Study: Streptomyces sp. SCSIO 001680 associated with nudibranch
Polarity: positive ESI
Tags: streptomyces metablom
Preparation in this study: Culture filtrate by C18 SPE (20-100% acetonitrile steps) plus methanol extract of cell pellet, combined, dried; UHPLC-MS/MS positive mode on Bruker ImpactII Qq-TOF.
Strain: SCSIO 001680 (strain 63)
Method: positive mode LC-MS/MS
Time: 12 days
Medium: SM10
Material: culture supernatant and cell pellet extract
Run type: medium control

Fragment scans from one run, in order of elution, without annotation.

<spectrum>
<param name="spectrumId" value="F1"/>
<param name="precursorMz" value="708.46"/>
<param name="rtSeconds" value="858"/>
<mz>89.15 365.12 705.98 708.46</mz>
<intensity>4 12 15 100</intensity>
</spectrum>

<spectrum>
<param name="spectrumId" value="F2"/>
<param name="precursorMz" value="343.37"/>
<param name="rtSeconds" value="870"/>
<mz>69.17 83.18 85.19 97.18 99.20 111.19 125.20 139.21 153.22 167.23 325.37</mz>
<intensity>29 68 26 100 7 67 31 12 7 4 3</intensity>
</spectrum>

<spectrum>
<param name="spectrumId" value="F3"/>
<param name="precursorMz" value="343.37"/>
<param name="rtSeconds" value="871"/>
<mz>69.17 71.18 83.18 85.19 97.18 111.19 125.20 139.21 153.22 167.23 325.37</mz>
<intensity>29 15 68 22 100 64 25 12 6 3 3</intensity>
</spectrum>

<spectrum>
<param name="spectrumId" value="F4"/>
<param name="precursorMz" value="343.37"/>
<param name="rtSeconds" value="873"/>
<mz>69.17 83.18 85.19 97.18 99.20 111.19 125.20 139.21 153.22 167.23 325.37</mz>
<intensity>30 64 20 100 8 62 30 12 7 4 3</intensity>
</spectrum>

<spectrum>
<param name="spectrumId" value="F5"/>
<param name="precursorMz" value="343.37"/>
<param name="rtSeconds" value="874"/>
<mz>69.17 71.18 83.18 85.19 97.18 99.20 111.19 113.21 125.20 139.21 153.22 167.23 181.24 325.36</mz>
<intensity>26 13 70 23 100 8 63 6 31 11 7 3 2 2</intensity>
</spectrum>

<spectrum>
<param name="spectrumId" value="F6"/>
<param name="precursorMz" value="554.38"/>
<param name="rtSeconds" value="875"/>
<mz>89.15 210.12 552.40 554.37</mz>
<intensity>6 10 3 100</intensity>
</spectrum>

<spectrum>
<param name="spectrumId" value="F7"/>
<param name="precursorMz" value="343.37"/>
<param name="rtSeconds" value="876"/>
<mz>69.17 71.19 83.18 85.19 97.18 99.20 111.19 113.21 125.20 127.22 139.21 153.22 167.23 181.24 325.36</mz>
<intensity>27 14 65 20 100 7 64 6 27 4 11 6 4 2 2</intensity>
</spectrum>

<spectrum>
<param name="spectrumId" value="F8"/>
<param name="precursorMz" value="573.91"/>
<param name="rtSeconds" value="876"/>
<mz>89.15 177.16 232.10 365.12 565.39 573.91</mz>
<intensity>31 14 100 38 29 87</intensity>
</spectrum>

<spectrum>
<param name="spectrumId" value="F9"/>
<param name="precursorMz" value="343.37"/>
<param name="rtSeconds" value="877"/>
<mz>69.17 71.18 83.18 85.19 97.18 99.20 111.19 113.21 125.20 139.21 153.22 167.23 325.36</mz>
<intensity>26 15 71 23 100 8 65 6 29 10 6 2 2</intensity>
</spectrum>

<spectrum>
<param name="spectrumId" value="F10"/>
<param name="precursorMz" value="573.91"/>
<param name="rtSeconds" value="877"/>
<mz>89.15 177.16 232.10 365.12 573.91</mz>
<intensity>32 12 100 50 89</intensity>
</spectrum>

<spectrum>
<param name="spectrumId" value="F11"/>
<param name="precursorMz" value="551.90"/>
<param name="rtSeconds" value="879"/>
<mz>89.15 177.16 417.25 543.38 551.89</mz>
<intensity>39 15 10 48 100</intensity>
</spectrum>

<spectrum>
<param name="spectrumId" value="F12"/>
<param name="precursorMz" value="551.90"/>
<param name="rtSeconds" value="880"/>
<mz>71.18 89.15 177.16 543.38 551.89</mz>
<intensity>9 43 20 48 100</intensity>
</spectrum>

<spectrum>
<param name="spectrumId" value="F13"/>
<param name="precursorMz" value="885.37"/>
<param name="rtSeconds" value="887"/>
<mz>83.14 91.14 119.16 235.18 337.04 357.14 377.07 455.11 495.14 571.17 649.21 689.24 767.29 807.32 885.36</mz>
<intensity>3 15 100 2 3 1 11 6 6 5 10 11 7 7 97</intensity>
</spectrum>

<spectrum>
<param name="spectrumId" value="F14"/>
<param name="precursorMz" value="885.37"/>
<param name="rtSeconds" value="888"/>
<mz>83.14 91.14 119.16 239.08 313.22 337.04 357.14 377.07 455.11 495.14 571.17 649.21 689.24 729.27 767.29 807.32 885.36</mz>
<intensity>3 16 100 2 2 3 2 12 7 6 6 10 12 3 8 6 85</intensity>
</spectrum>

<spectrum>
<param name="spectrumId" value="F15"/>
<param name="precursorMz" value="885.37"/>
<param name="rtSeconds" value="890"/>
<mz>83.14 91.14 119.16 235.18 313.22 337.04 357.14 377.07 417.10 455.11 495.14 571.17 611.20 649.21 689.24 729.27 767.29 807.32 885.36</mz>
<intensity>3 16 100 2 3 3 2 12 1 7 5 6 2 10 12 3 7 6 88</intensity>
</spectrum>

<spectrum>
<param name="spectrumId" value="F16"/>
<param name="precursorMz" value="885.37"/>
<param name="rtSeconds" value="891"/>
<mz>83.14 91.14 119.16 209.17 235.18 313.22 315.13 337.04 357.14 377.07 455.11 495.14 571.17 649.21 689.24 729.27 767.29 807.32 885.36</mz>
<intensity>4 17 100 1 2 2 1 3 2 12 6 6 7 10 12 3 8 7 88</intensity>
</spectrum>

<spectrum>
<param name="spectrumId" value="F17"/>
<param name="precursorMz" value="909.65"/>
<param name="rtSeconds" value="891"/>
<mz>466.32 907.34 909.64</mz>
<intensity>3 29 100</intensity>
</spectrum>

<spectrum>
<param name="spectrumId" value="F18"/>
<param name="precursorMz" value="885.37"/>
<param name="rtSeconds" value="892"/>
<mz>83.14 91.14 119.16 235.18 313.21 337.04 377.07 455.11 495.14 571.17 649.21 689.24 729.27 767.29 807.32 885.36</mz>
<intensity>4 17 100 1 2 3 11 7 6 5 9 10 2 7 6 84</intensity>
</spectrum>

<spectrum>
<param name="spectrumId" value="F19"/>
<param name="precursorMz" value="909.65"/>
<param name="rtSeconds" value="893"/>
<mz>466.32 907.34 909.64</mz>
<intensity>4 39 100</intensity>
</spectrum>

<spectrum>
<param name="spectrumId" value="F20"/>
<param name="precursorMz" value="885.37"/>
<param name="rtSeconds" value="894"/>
<mz>91.14 119.16 377.07 455.11 571.17 649.21 689.24 767.29 807.32 882.59 885.36</mz>
<intensity>16 100 11 5 6 8 9 7 7 5 90</intensity>
</spectrum>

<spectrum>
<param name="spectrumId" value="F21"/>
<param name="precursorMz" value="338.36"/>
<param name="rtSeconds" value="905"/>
<mz>69.17 71.18 81.16 83.18 86.15 95.17 97.18 100.16 107.16 109.18 111.19 114.16 121.17 125.16 135.18 139.17 149.19 156.19 170.20 184.22 198.23 212.24 226.25 240.26 247.27 254.28 282.30 303.33 321.33 338.36</mz>
<intensity>5 2 6 11 3 7 11 6 4 4 4 5 4 3 4 2 4 2 1 1 2 2 2 2 1 2 2 8 19 100</intensity>
</spectrum>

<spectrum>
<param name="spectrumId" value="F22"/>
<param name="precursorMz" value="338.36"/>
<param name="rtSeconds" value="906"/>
<mz>69.17 71.19 79.15 81.16 83.18 86.15 93.15 95.17 97.18 100.16 107.16 109.18 111.19 114.16 121.17 125.16 128.17 135.18 139.17 142.18 149.19 153.18 156.19 163.20 170.20 184.22 198.23 212.24 226.25 240.26 254.28 268.29 282.30 303.33 321.33 338.36</mz>
<intensity>6 2 2 5 12 3 4 7 11 5 4 4 4 5 5 2 3 5 2 2 3 1 2 2 2 2 2 2 2 2 2 2 2 9 22 100</intensity>
</spectrum>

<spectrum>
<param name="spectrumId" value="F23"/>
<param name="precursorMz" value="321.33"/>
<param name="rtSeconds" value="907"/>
<mz>69.17 83.18 95.17 109.18 321.33</mz>
<intensity>4 11 15 9 100</intensity>
</spectrum>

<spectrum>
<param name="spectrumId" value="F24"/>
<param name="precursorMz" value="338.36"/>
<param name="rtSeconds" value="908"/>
<mz>69.17 71.18 79.15 81.16 83.18 86.15 93.15 95.17 97.18 100.16 107.16 109.18 111.19 114.16 121.17 125.16 128.17 135.18 139.17 142.18 149.19 156.19 163.20 170.20 184.22 198.23 212.24 226.25 240.26 254.28 268.29 282.30 303.33 321.33 322.34 338.36</mz>
<intensity>6 2 2 6 12 3 5 8 11 6 4 5 5 5 5 3 4 5 2 2 3 2 2 2 2 2 2 2 2 2 2 2 10 25 6 100</intensity>
</spectrum>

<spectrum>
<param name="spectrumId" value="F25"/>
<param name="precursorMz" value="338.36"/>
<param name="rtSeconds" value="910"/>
<mz>69.17 71.19 79.15 81.16 83.18 86.15 93.15 95.17 97.18 100.16 107.16 109.18 111.19 114.16 121.17 125.16 128.17 135.18 139.17 142.18 149.19 156.19 163.20 170.20 184.22 198.23 212.24 226.25 240.26 254.28 268.29 282.30 303.33 321.33 322.34 338.36</mz>
<intensity>7 3 3 6 13 3 5 8 12 6 5 5 5 6 6 3 4 5 2 3 4 2 2 2 2 2 2 2 2 2 2 2 11 26 6 100</intensity>
</spectrum>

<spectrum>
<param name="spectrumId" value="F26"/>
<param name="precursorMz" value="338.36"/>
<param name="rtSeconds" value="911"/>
<mz>69.17 71.18 79.15 81.16 83.18 86.15 93.15 95.17 97.18 100.16 107.16 109.18 111.19 114.16 121.17 125.16 128.17 135.18 139.17 142.18 149.19 156.19 163.20 170.20 184.22 198.23 212.24 226.25 240.26 254.28 268.29 282.30 303.33 321.33 322.34 338.36</mz>
<intensity>6 2 2 5 12 3 5 8 11 6 4 5 4 5 5 3 3 5 2 2 3 2 2 2 2 2 2 2 2 2 2 2 9 23 5 100</intensity>
</spectrum>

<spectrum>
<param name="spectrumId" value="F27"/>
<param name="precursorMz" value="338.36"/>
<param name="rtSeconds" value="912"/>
<mz>69.17 71.19 81.16 83.18 86.15 93.15 95.17 97.18 100.16 107.16 109.18 111.16 114.16 121.17 123.19 125.16 128.17 135.18 139.17 142.18 149.19 153.18 156.19 163.20 170.20 184.22 198.23 212.24 226.25 240.26 254.28 268.29 282.30 303.33 321.33 338.36</mz>
<intensity>6 2 6 13 3 5 8 11 6 4 5 5 5 5 2 3 3 5 2 2 3 1 2 2 2 2 2 2 2 2 2 2 1 8 20 100</intensity>
</spectrum>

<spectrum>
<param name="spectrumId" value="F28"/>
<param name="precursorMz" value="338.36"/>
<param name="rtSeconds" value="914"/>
<mz>69.17 71.19 81.16 83.18 86.15 95.17 97.18 107.16 109.18 111.19 121.17 125.16 135.18 139.17 149.19 153.18 156.19 170.20 177.21 184.22 198.23 212.24 226.25 240.27 254.28 268.29 303.33 321.33 338.36</mz>
<intensity>6 2 6 13 3 9 12 4 5 5 6 3 5 2 3 1 2 2 1 2 2 2 2 2 1 2 8 22 100</intensity>
</spectrum>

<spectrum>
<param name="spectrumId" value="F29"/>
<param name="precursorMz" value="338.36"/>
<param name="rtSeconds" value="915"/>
<mz>69.17 81.16 83.18 86.15 95.17 97.18 100.16 109.18 114.16 135.18 139.17 149.19 153.18 156.19 170.20 184.22 198.23 212.24 226.25 240.27 268.29 303.33 321.33 338.36</mz>
<intensity>6 6 14 3 8 13 6 6 7 6 2 3 1 2 2 2 2 3 2 2 2 8 20 100</intensity>
</spectrum>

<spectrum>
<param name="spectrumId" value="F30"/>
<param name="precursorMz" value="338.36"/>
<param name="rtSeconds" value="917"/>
<mz>69.17 81.16 83.18 86.15 95.17 97.18 109.18 114.16 125.16 135.18 139.17 149.19 156.19 167.19 170.20 184.22 212.24 240.26 254.28 303.33 321.33 338.36</mz>
<intensity>6 6 14 4 9 13 7 7 2 5 3 4 2 1 2 2 2 3 2 8 20 100</intensity>
</spectrum>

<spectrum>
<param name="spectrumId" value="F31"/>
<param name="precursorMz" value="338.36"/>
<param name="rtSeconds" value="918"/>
<mz>69.17 81.16 83.18 95.17 97.18 111.16 121.17 135.18 149.19 156.19 184.22 212.24 240.26 303.33 321.33 338.36</mz>
<intensity>6 8 16 9 11 5 6 8 3 3 2 2 3 8 18 100</intensity>
</spectrum>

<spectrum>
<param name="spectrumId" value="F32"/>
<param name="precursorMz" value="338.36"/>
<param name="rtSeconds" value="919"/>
<mz>69.17 83.18 95.17 97.18 109.18 121.17 125.17 135.18 149.19 163.20 212.24 321.33 338.36</mz>
<intensity>8 16 8 13 7 8 4 7 6 4 3 18 100</intensity>
</spectrum>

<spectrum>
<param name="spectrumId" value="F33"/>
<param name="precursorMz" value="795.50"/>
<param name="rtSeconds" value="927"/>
<mz>219.21 230.19 683.38 739.44 795.50</mz>
<intensity>16 100 5 4 39</intensity>
</spectrum>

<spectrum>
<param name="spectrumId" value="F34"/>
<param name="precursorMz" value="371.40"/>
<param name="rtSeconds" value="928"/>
<mz>69.17 83.18 85.19 97.18 111.19 125.20 139.21 153.22 167.23 183.26 312.35</mz>
<intensity>29 67 25 100 61 33 14 6 5 2 6</intensity>
</spectrum>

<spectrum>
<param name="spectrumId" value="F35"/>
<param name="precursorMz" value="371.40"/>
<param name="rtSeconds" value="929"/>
<mz>69.17 83.18 97.18 111.19 125.20 139.21 153.22 167.23 312.35</mz>
<intensity>28 62 100 65 32 12 7 5 7</intensity>
</spectrum>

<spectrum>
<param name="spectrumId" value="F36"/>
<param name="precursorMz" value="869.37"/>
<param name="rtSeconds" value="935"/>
<mz>119.16 223.09 263.11 341.15 395.25 869.37</mz>
<intensity>100 6 12 14 4 41</intensity>
</spectrum>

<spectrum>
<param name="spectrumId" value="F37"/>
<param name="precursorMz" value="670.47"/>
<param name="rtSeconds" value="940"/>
<mz>91.14 119.16 135.14 653.44</mz>
<intensity>3 100 3 26</intensity>
</spectrum>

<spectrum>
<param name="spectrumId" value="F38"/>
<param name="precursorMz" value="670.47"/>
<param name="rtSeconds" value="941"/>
<mz>119.16 135.14 653.44</mz>
<intensity>100 4 25</intensity>
</spectrum>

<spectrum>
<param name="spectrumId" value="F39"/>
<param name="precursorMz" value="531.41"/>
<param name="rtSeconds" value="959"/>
<mz>73.13 85.19 105.08 111.19 123.08 531.41</mz>
<intensity>10 9 100 5 10 50</intensity>
</spectrum>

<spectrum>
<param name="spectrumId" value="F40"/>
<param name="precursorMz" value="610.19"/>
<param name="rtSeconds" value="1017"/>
<mz>73.14 147.12 149.10 167.11 221.12 239.13 267.03 281.07 285.03 299.08 326.98 344.99 355.08 401.00 419.00 610.18</mz>
<intensity>68 38 30 6 58 26 50 41 43 31 9 4 100 16 7 87</intensity>
</spectrum>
